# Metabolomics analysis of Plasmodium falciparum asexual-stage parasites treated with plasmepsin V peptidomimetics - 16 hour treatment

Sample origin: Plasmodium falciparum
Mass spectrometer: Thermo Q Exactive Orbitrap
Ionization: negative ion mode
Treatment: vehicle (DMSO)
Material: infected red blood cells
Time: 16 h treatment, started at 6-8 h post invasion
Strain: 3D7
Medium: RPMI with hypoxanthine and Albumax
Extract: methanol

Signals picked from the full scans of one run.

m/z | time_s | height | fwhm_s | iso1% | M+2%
231.884 | 1310 | 5.4e4 | 39 | - | -
221.898 | 1311 | 6.7e4 | 49 | - | -
356.898 | 1315 | 6.9e4 | 26 | - | -
373.885 | 1316 | 5.1e4 | 26 | - | -
318.858 | 1318 | 2.5e5 | 12 | - | -
306.924 | 1318 | 8.4e4 | 24 | - | -
323.912 | 1318 | 6.7e4 | 25 | - | -
504.893 | 1318 | 5.7e4 | 23 | - | -
404.946 | 1319 | 5.4e4 | 23 | - | -
304.998 | 1320 | 1.7e5 | 17 | 7 | 16
370.970 | 1320 | 1.3e5 | 21 | - | -
352.987 | 1320 | 9.3e4 | 20 | - | -
267.008 | 1320 | 8.7e4 | 19 | - | -
393.098 | 1320 | 6.5e4 | 11 | - | -
430.924 | 1320 | 4.9e4 | 17 | - | -
279.019 | 1321 | 2.4e5 | 17 | 5 | -
487.306 | 1321 | 7.9e4 | 11 | 33 | 37
319.130 | 1321 | 7.0e4 | 11 | - | -
485.049 | 1321 | 5.5e4 | 12 | 16 | -
419.078 | 1321 | 5.2e4 | 11 | - | -
271.023 | 1322 | 1.2e5 | 16 | 10 | -
408.929 | 1325 | 1.2e5 | 9 | - | -
340.977 | 1325 | 6.3e4 | 21 | - | -
398.825 | 1325 | 5.9e4 | 13 | - | -
118.942 | 1326 | 7.9e4 | 10 | - | -
260.873 | 1326 | 6.3e4 | 11 | - | -
294.849 | 1327 | 1.1e5 | 10 | - | -
158.925 | 1327 | 7.5e4 | 18 | - | -
146.921 | 1328 | 9.3e4 | 12 | - | -
276.838 | 1328 | 8.0e4 | 12 | - | -
196.895 | 1329 | 6.8e4 | 13 | - | -
282.870 | 1339 | 9.6e4 | 21 | - | -
399.805 | 1339 | 5.0e4 | 22 | - | -
349.832 | 1343 | 6.4e4 | 23 | - | -
322.863 | 1344 | 5.1e4 | 24 | - | -
363.906 | 1352 | 6.5e4 | 23 | - | -
354.992 | 1356 | 5.9e4 | 18 | - | -
96.960 | 1356 | 5.4e4 | 127 | - | -
313.932 | 1358 | 7.4e4 | 21 | 22 | -
293.035 | 1359 | 1.6e5 | 18 | 7 | -
285.038 | 1359 | 9.3e4 | 15 | 11 | -
487.306 | 1359 | 6.0e4 | 14 | 27 | 32
319.014 | 1360 | 1.3e5 | 18 | 10 | 23
384.986 | 1360 | 9.1e4 | 18 | 15 | -
281.023 | 1360 | 7.5e4 | 18 | - | -
367.003 | 1362 | 7.0e4 | 19 | - | -
330.919 | 1363 | 6.5e4 | 22 | - | -
221.898 | 1381 | 5.5e4 | 71 | 22 | -
317.844 | 1383 | 5.1e4 | 59 | - | -
232.896 | 1384 | 1.1e5 | 69 | - | -
299.858 | 1386 | 1.8e5 | 70 | - | -
264.952 | 1387 | 9.6e4 | 174 | - | -
267.872 | 1389 | 9.7e4 | 66 | - | -
349.832 | 1389 | 7.5e4 | 61 | - | -
199.910 | 1393 | 6.4e4 | 73 | - | -
295.851 | 1393 | 4.8e4 | 47 | - | -
292.869 | 1403 | 8.4e4 | 104 | - | -
332.844 | 1403 | 6.7e4 | 64 | - | -
326.843 | 1403 | 6.0e4 | 71 | - | -
282.870 | 1409 | 8.9e4 | 62 | - | -
94.993 | 1409 | 7.0e4 | 72 | - | -
352.821 | 1409 | 4.9e4 | 68 | - | -
316.846 | 1410 | 7.1e4 | 69 | - | -
291.869 | 1410 | 5.2e4 | 69 | - | -
382.818 | 1411 | 7.3e4 | 68 | - | -
275.855 | 1412 | 6.1e4 | 69 | - | -
399.805 | 1413 | 6.1e4 | 63 | - | -
284.860 | 1418 | 5.2e4 | 63 | - | -
338.840 | 1421 | 8.6e4 | 70 | - | -
94.993 | 1425 | 6.4e4 | 5 | - | -
258.883 | 1425 | 5.3e4 | 70 | - | -
335.917 | 1438 | 9.4e4 | 38 | - | -
514.327 | 1439 | 5.6e4 | 20 | 33 | -
295.034 | 1440 | 1.0e5 | 30 | 13 | -
364.987 | 1441 | 5.5e4 | 27 | - | -
303.030 | 1442 | 2.2e5 | 29 | - | -
131.083 | 1442 | 2.2e5 | 25 | 6 | -
195.086 | 1442 | 9.2e4 | 26 | - | -
376.998 | 1442 | 7.2e4 | 30 | - | -
347.020 | 1442 | 6.8e4 | 31 | - | -
329.010 | 1442 | 6.0e4 | 30 | 18 | -
441.121 | 1443 | 8.5e4 | 19 | - | -
347.216 | 1443 | 6.6e4 | 18 | 16 | -
394.981 | 1443 | 5.1e4 | 31 | - | -
428.957 | 1443 | 4.9e4 | 30 | - | -
385.163 | 1444 | 1.0e5 | 20 | - | -
294.949 | 1444 | 9.9e4 | 29 | - | -
309.030 | 1444 | 6.1e4 | 29 | - | -
271.082 | 1444 | 4.8e4 | 25 | - | -
305.940 | 1447 | 6.2e4 | 33 | - | -
385.891 | 1447 | 5.4e4 | 37 | - | -
168.961 | 1480 | 1.1e5 | 230 | - | -
284.860 | 1492 | 5.4e4 | 139 | - | -
275.855 | 1504 | 6.2e4 | 141 | - | -
94.993 | 1538 | 7.0e4 | 73 | - | -
288.866 | 1542 | 1.1e5 | 158 | - | -
94.993 | 1560 | 5.4e4 | 54 | - | -
134.961 | 1566 | 1.6e5 | 424 | - | -
221.898 | 1577 | 7.3e4 | 161 | - | -
290.867 | 1578 | 2.2e5 | 177 | - | -
222.930 | 1580 | 1.1e5 | 179 | - | -
208.929 | 1580 | 9.1e4 | 301 | - | -
258.882 | 1583 | 7.3e4 | 154 | - | -
366.819 | 1584 | 9.3e4 | 131 | - | -
316.846 | 1585 | 9.8e4 | 168 | - | -
266.872 | 1587 | 3.2e5 | 164 | - | -
329.835 | 1594 | 5.6e4 | 85 | - | -
390.814 | 1599 | 6.6e4 | 167 | - | -
429.782 | 1606 | 5.6e4 | 120 | - | -
449.779 | 1607 | 6.5e4 | 119 | - | -
230.389 | 1608 | 5.4e4 | 145 | - | -
338.840 | 1610 | 1.4e5 | 160 | - | -
336.842 | 1613 | 5.7e4 | 158 | - | -
231.884 | 1614 | 6.9e4 | 150 | - | -
349.832 | 1617 | 1.2e5 | 153 | - | -
399.805 | 1618 | 9.9e4 | 140 | - | -
291.869 | 1623 | 8.7e4 | 107 | - | -
299.858 | 1625 | 2.7e5 | 163 | - | -
199.910 | 1625 | 9.8e4 | 65 | - | -
432.791 | 1625 | 7.7e4 | 13 | - | -
330.858 | 1626 | 7.0e4 | 78 | - | -
241.895 | 1626 | 5.3e4 | 172 | - | -
382.817 | 1627 | 1.2e5 | 48 | - | -
208.916 | 1627 | 9.9e4 | 46 | - | -
230.911 | 1627 | 5.7e4 | 21 | - | -
452.787 | 1627 | 5.7e4 | 11 | - | -
271.879 | 1627 | 4.8e4 | 59 | - | -
282.870 | 1628 | 2.7e5 | 16 | 6 | 9
332.844 | 1628 | 1.6e5 | 19 | 10 | 13
402.814 | 1628 | 7.0e4 | 13 | - | -
352.840 | 1629 | 1.1e5 | 12 | - | -
385.826 | 1630 | 9.9e4 | 10 | - | -
260.882 | 1630 | 5.6e4 | 16 | - | -
435.800 | 1630 | 5.3e4 | 11 | - | -
302.866 | 1631 | 2.2e5 | 10 | 12 | 13
322.862 | 1631 | 2.0e5 | 14 | 5 | -
335.852 | 1632 | 2.0e5 | 10 | - | -
244.904 | 1632 | 5.3e4 | 12 | 18 | -
296.884 | 1633 | 1.5e5 | 14 | 24 | 7
355.848 | 1633 | 1.5e5 | 8 | - | -
408.831 | 1633 | 7.2e4 | 11 | - | -
458.804 | 1633 | 6.1e4 | 8 | - | -
438.808 | 1633 | 6.0e4 | 9 | - | -
455.795 | 1633 | 4.9e4 | 8 | - | -
285.878 | 1634 | 3.0e5 | 11 | 5 | 7
388.834 | 1634 | 2.1e5 | 9 | - | -
202.919 | 1634 | 1.9e5 | 13 | - | -
362.855 | 1634 | 1.2e5 | 11 | - | -
405.822 | 1634 | 8.4e4 | 10 | - | -
305.875 | 1635 | 2.1e5 | 10 | 5 | -
428.827 | 1635 | 8.4e4 | 10 | - | -
511.786 | 1635 | 5.5e4 | 6 | 26 | -
491.790 | 1635 | 5.4e4 | 8 | - | -
338.861 | 1636 | 2.2e5 | 9 | 8 | 6
461.813 | 1636 | 7.4e4 | 10 | - | -
441.817 | 1636 | 7.4e4 | 8 | - | -
358.857 | 1637 | 1.5e5 | 12 | 15 | -
391.843 | 1637 | 1.4e5 | 11 | - | -
494.798 | 1637 | 9.8e4 | 11 | - | -
411.839 | 1638 | 1.3e5 | 11 | - | -
464.821 | 1638 | 8.1e4 | 11 | - | -
453.829 | 1638 | 7.1e4 | 10 | - | -
514.794 | 1638 | 5.7e4 | 10 | - | -
308.883 | 1639 | 3.2e5 | 12 | 7 | -
497.807 | 1639 | 8.7e4 | 11 | - | -
547.780 | 1639 | 5.0e4 | 11 | - | -
341.869 | 1640 | 2.8e5 | 11 | - | -
306.897 | 1640 | 1.7e5 | 17 | - | -
368.872 | 1640 | 6.7e4 | 14 | - | -
570.786 | 1640 | 5.3e4 | 10 | - | -
344.878 | 1641 | 3.0e5 | 12 | 5 | -
311.892 | 1641 | 2.8e5 | 11 | 4 | -
500.815 | 1641 | 2.3e5 | 14 | 8 | -
361.865 | 1641 | 2.2e5 | 11 | - | -
238.913 | 1641 | 1.9e5 | 12 | - | -
417.856 | 1641 | 1.6e5 | 10 | - | -
447.833 | 1641 | 1.6e5 | 10 | - | -
467.829 | 1641 | 1.1e5 | 10 | - | -
520.811 | 1641 | 6.8e4 | 10 | 28 | -
517.803 | 1641 | 6.5e4 | 9 | - | -
550.789 | 1641 | 6.3e4 | 10 | - | -
333.886 | 1641 | 5.8e4 | 11 | - | -
364.874 | 1642 | 2.2e5 | 12 | 8 | -
434.844 | 1642 | 2.0e5 | 15 | - | -
397.860 | 1642 | 1.7e5 | 10 | - | -
414.847 | 1642 | 1.6e5 | 9 | 13 | -
258.909 | 1642 | 1.6e5 | 13 | - | -
450.842 | 1642 | 1.1e5 | 21 | - | -
606.780 | 1642 | 8.2e4 | 17 | - | -
196.936 | 1642 | 5.4e4 | 20 | - | -
553.797 | 1642 | 5.4e4 | 10 | - | -
194.906 | 1642 | 4.9e4 | 20 | - | -
94.981 | 1647 | 3.1e5 | 7 | - | -
106.041 | 1648 | 5.2e4 | 7 | - | -
94.993 | 1650 | 4.9e4 | 13 | - | -
436.844 | 1651 | 6.8e4 | 24 | - | -
264.909 | 1651 | 5.6e4 | 12 | - | -
470.838 | 1654 | 5.4e4 | 22 | - | -
540.810 | 1655 | 5.3e4 | 19 | - | -
1014.675 | 1656 | 8.1e4 | 8 | - | -
314.900 | 1656 | 7.6e4 | 14 | - | -
236.105 | 1656 | 6.3e4 | 19 | - | -
335.900 | 1656 | 5.2e4 | 11 | - | -
632.795 | 1656 | 5.0e4 | 9 | - | -
824.727 | 1657 | 3.0e5 | 17 | 14 | -
401.871 | 1657 | 8.7e4 | 20 | - | -
559.815 | 1657 | 7.6e4 | 11 | - | -
348.387 | 1657 | 7.4e4 | 6 | 44 | -
368.384 | 1657 | 6.4e4 | 5 | - | -
802.744 | 1657 | 5.7e4 | 11 | - | -
401.370 | 1657 | 5.5e4 | 8 | - | -
908.709 | 1657 | 5.4e4 | 20 | - | -
431.868 | 1657 | 5.3e4 | 14 | - | -
568.833 | 1657 | 5.2e4 | 15 | - | -
112.986 | 1658 | 1.9e5 | 9 | - | -
171.139 | 1658 | 1.9e5 | 28 | 10 | -
294.179 | 1658 | 1.5e5 | 29 | - | -
930.692 | 1658 | 1.5e5 | 20 | - | -
718.762 | 1658 | 1.5e5 | 31 | - | -
199.007 | 1658 | 9.3e4 | 8 | - | -
665.780 | 1658 | 8.2e4 | 9 | - | -
257.176 | 1658 | 6.7e4 | 8 | - | -
183.139 | 1658 | 5.7e4 | 12 | - | -
170.997 | 1658 | 5.6e4 | 4 | - | -
389.877 | 1659 | 7.3e4 | 11 | - | -
215.165 | 1659 | 6.4e4 | 6 | - | -
307.085 | 1659 | 5.3e4 | 8 | - | -
180.926 | 1659 | 5.2e4 | 7 | - | -
185.972 | 1659 | 5.1e4 | 8 | - | -
143.071 | 1659 | 4.9e4 | 19 | - | -
185.155 | 1660 | 1.2e5 | 10 | - | -
101.989 | 1660 | 6.0e4 | 11 | - | -
370.873 | 1660 | 5.4e4 | 21 | - | -
255.196 | 1660 | 5.2e4 | 10 | - | -
129.092 | 1660 | 5.2e4 | 133 | - | -
145.979 | 1660 | 4.9e4 | 21 | - | -
579.812 | 1661 | 7.2e4 | 10 | - | -
613.801 | 1662 | 5.4e4 | 8 | - | -
496.328 | 1662 | 5.3e4 | 9 | - | -
171.103 | 1662 | 5.2e4 | 8 | - | -
507.836 | 1662 | 5.1e4 | 13 | - | -
695.509 | 1662 | 5.0e4 | 8 | - | -
96.970 | 1662 | 1.8e5 | 30 | - | -
590.814 | 1662 | 1.0e5 | 9 | - | -
126.905 | 1662 | 6.9e4 | 12 | - | -
250.940 | 1662 | 6.1e4 | 14 | - | -
517.334 | 1663 | 9.9e4 | 5 | - | -
292.191 | 1663 | 8.6e4 | 6 | - | -
158.944 | 1663 | 7.9e4 | 12 | - | -
295.907 | 1663 | 7.0e4 | 7 | - | -
269.212 | 1663 | 5.9e4 | 16 | - | -
531.255 | 1664 | 2.4e5 | 14 | 27 | 93
233.155 | 1664 | 1.4e5 | 25 | - | -
488.877 | 1664 | 9.9e4 | 10 | - | -
652.791 | 1664 | 9.6e4 | 13 | - | -
462.868 | 1664 | 7.9e4 | 7 | - | -
190.944 | 1664 | 6.9e4 | 12 | - | -
677.453 | 1664 | 6.5e4 | 7 | - | -
451.208 | 1664 | 6.1e4 | 9 | - | -
228.957 | 1665 | 9.8e4 | 11 | - | -
224.916 | 1665 | 7.5e4 | 13 | - | -
129.056 | 1665 | 7.3e4 | 15 | - | -
320.903 | 1665 | 6.5e4 | 6 | - | -
220.147 | 1666 | 1.7e5 | 8 | - | -
206.155 | 1666 | 1.0e5 | 7 | - | -
95.980 | 1666 | 9.2e4 | 8 | - | -
246.150 | 1666 | 7.1e4 | 15 | - | -
494.868 | 1666 | 6.2e4 | 12 | - | -
250.037 | 1667 | 1.4e5 | 21 | - | -
286.177 | 1667 | 9.0e4 | 33 | - | -
264.160 | 1667 | 7.4e4 | 6 | - | -
122.972 | 1667 | 6.6e4 | 6 | - | -
223.134 | 1667 | 6.4e4 | 15 | - | -
145.123 | 1668 | 1.9e5 | 18 | - | -
122.000 | 1668 | 1.4e5 | 16 | - | -
235.121 | 1669 | 1.5e5 | 16 | - | -
96.988 | 1669 | 1.4e5 | 14 | - | -
225.198 | 1669 | 1.1e5 | 10 | - | -
101.061 | 1669 | 9.6e4 | 13 | - | -
453.300 | 1669 | 9.4e4 | 13 | - | -
495.324 | 1670 | 2.3e5 | 16 | - | -
237.124 | 1670 | 2.1e5 | 37 | - | -
206.047 | 1670 | 1.6e5 | 22 | - | -
512.345 | 1670 | 9.3e4 | 8 | - | -
314.269 | 1670 | 4.8e4 | 20 | - | -
138.020 | 1671 | 2.8e5 | 25 | - | -
221.155 | 1671 | 1.5e5 | 20 | - | -
312.011 | 1671 | 9.9e4 | 4 | - | -
207.150 | 1672 | 2.2e5 | 20 | - | -
269.248 | 1672 | 1.7e5 | 24 | - | -
327.180 | 1672 | 1.3e5 | 34 | - | -
213.161 | 1672 | 1.3e5 | 13 | - | -
246.942 | 1672 | 9.6e4 | 15 | - | -
167.058 | 1672 | 8.6e4 | 31 | - | -
290.030 | 1672 | 5.5e4 | 14 | - | -
492.871 | 1673 | 1.7e5 | 10 | - | -
451.414 | 1673 | 1.6e5 | 17 | - | -
225.204 | 1673 | 1.4e5 | 12 | - | -
169.098 | 1673 | 1.4e5 | 19 | - | -
160.077 | 1673 | 1.1e5 | 17 | - | -
155.083 | 1673 | 1.0e5 | 15 | - | -
133.066 | 1673 | 8.6e4 | 25 | - | -
490.875 | 1674 | 1.8e5 | 18 | - | -
287.161 | 1674 | 1.6e5 | 17 | - | -
115.076 | 1674 | 1.4e5 | 5 | - | -
183.012 | 1674 | 1.2e5 | 8 | - | -
281.249 | 1674 | 1.1e5 | 18 | - | -
137.941 | 1674 | 1.5e5 | 8 | - | -
263.134 | 1674 | 1.4e5 | 5 | - | -
236.174 | 1674 | 6.0e4 | 18 | - | -
184.960 | 1674 | 5.5e4 | 7 | - | -
251.165 | 1674 | 5.1e4 | 8 | - | -
144.981 | 1674 | 5.0e4 | 14 | - | -
619.295 | 1675 | 2.4e5 | 35 | - | -
713.476 | 1675 | 1.9e5 | 6 | - | -
792.541 | 1675 | 5.7e4 | 7 | - | -
537.317 | 1675 | 5.4e4 | 6 | - | -
212.075 | 1676 | 2.6e5 | 16 | - | -
451.225 | 1676 | 1.6e5 | 21 | - | -
211.134 | 1676 | 5.7e4 | 26 | - | -
335.900 | 1676 | 5.0e4 | 14 | - | -
103.015 | 1676 | 4.9e4 | 19 | - | -
451.433 | 1677 | 2.2e5 | 6 | - | -
229.171 | 1677 | 1.7e5 | 7 | - | -
137.024 | 1677 | 1.5e5 | 8 | - | -
225.142 | 1677 | 1.4e5 | 21 | - | -
188.948 | 1677 | 7.2e4 | 26 | - | -
338.245 | 1678 | 1.7e5 | 23 | - | -
239.067 | 1678 | 1.6e5 | 24 | - | -
475.317 | 1678 | 1.5e5 | 23 | - | -
747.240 | 1678 | 6.1e4 | 7 | - | -
701.487 | 1679 | 1.7e5 | 19 | - | -
714.478 | 1679 | 8.8e4 | 6 | - | -
490.306 | 1680 | 3.2e5 | 38 | - | -
250.145 | 1680 | 2.8e5 | 31 | - | -
454.337 | 1680 | 2.4e5 | 34 | - | -
225.115 | 1680 | 1.7e5 | 10 | - | -
623.241 | 1680 | 5.5e4 | 11 | - | -
381.203 | 1681 | 2.4e5 | 37 | - | -
641.276 | 1681 | 1.7e5 | 11 | - | -
846.467 | 1681 | 1.3e5 | 14 | - | -
225.184 | 1682 | 3.3e5 | 37 | - | -
777.522 | 1682 | 3.0e5 | 28 | - | -
198.059 | 1682 | 1.7e5 | 12 | - | -
482.330 | 1682 | 1.7e5 | 20 | - | -
257.212 | 1682 | 1.0e5 | 17 | - | -
297.244 | 1682 | 9.4e4 | 19 | - | -
128.333 | 1682 | 6.0e4 | 35 | - | -
579.276 | 1683 | 2.6e5 | 36 | 49 | -
558.297 | 1683 | 2.2e5 | 15 | - | -
225.203 | 1683 | 2.1e5 | 5 | - | -
517.275 | 1683 | 1.9e5 | 21 | - | -
134.047 | 1683 | 1.6e5 | 36 | - | -
271.228 | 1683 | 9.7e4 | 29 | - | -
154.087 | 1683 | 6.9e4 | 30 | - | -
188.931 | 1683 | 6.7e4 | 9 | - | -
722.466 | 1683 | 5.9e4 | 8 | - | -
230.155 | 1684 | 1.3e5 | 10 | - | -
199.170 | 1684 | 3.3e5 | 42 | - | -
713.475 | 1684 | 1.9e5 | 21 | - | -
451.244 | 1684 | 1.5e5 | 25 | - | -
241.072 | 1684 | 1.3e5 | 13 | - | -
239.201 | 1684 | 6.5e4 | 24 | - | -
246.942 | 1684 | 5.1e4 | 10 | - | -
721.462 | 1685 | 2.5e5 | 13 | - | -
677.454 | 1685 | 2.4e5 | 16 | - | -
265.148 | 1685 | 2.2e5 | 29 | - | -
791.538 | 1685 | 1.5e5 | 10 | - | -
283.228 | 1685 | 1.3e5 | 9 | - | -
267.233 | 1685 | 1.0e5 | 20 | - | -
451.278 | 1686 | 2.7e5 | 36 | - | -
496.300 | 1686 | 2.6e5 | 29 | - | -
823.481 | 1686 | 2.0e5 | 27 | 61 | -
570.267 | 1686 | 1.6e5 | 18 | - | -
353.200 | 1686 | 1.2e5 | 20 | - | -
929.446 | 1686 | 1.0e5 | 14 | - | -
311.259 | 1686 | 6.4e4 | 10 | - | -
313.238 | 1686 | 5.8e4 | 18 | - | -
680.508 | 1687 | 2.8e5 | 26 | - | -
227.201 | 1687 | 2.7e5 | 34 | - | -
965.668 | 1687 | 2.4e5 | 24 | - | -
903.667 | 1687 | 1.9e5 | 13 | 65 | -
805.446 | 1687 | 1.8e5 | 5 | 62 | -
256.236 | 1687 | 1.7e5 | 8 | - | -
717.486 | 1687 | 1.2e5 | 9 | - | -
205.160 | 1687 | 5.1e4 | 5 | - | -
123.902 | 1688 | 2.6e5 | 22 | - | -
91.022 | 1688 | 1.8e5 | 44 | - | -
241.217 | 1688 | 1.8e5 | 24 | - | -
309.174 | 1688 | 1.7e5 | 27 | - | -
253.217 | 1688 | 1.4e5 | 9 | - | -
327.254 | 1688 | 1.2e5 | 5 | - | -
951.429 | 1688 | 1.1e5 | 26 | - | -
219.175 | 1688 | 5.6e4 | 10 | - | -
492.871 | 1688 | 5.6e4 | 8 | - | -
277.182 | 1688 | 5.1e4 | 8 | - | -
597.312 | 1689 | 2.1e5 | 24 | - | -
749.491 | 1689 | 1.6e5 | 20 | - | -
116.934 | 1690 | 3.3e5 | 38 | - | -
451.263 | 1690 | 2.9e5 | 34 | - | -
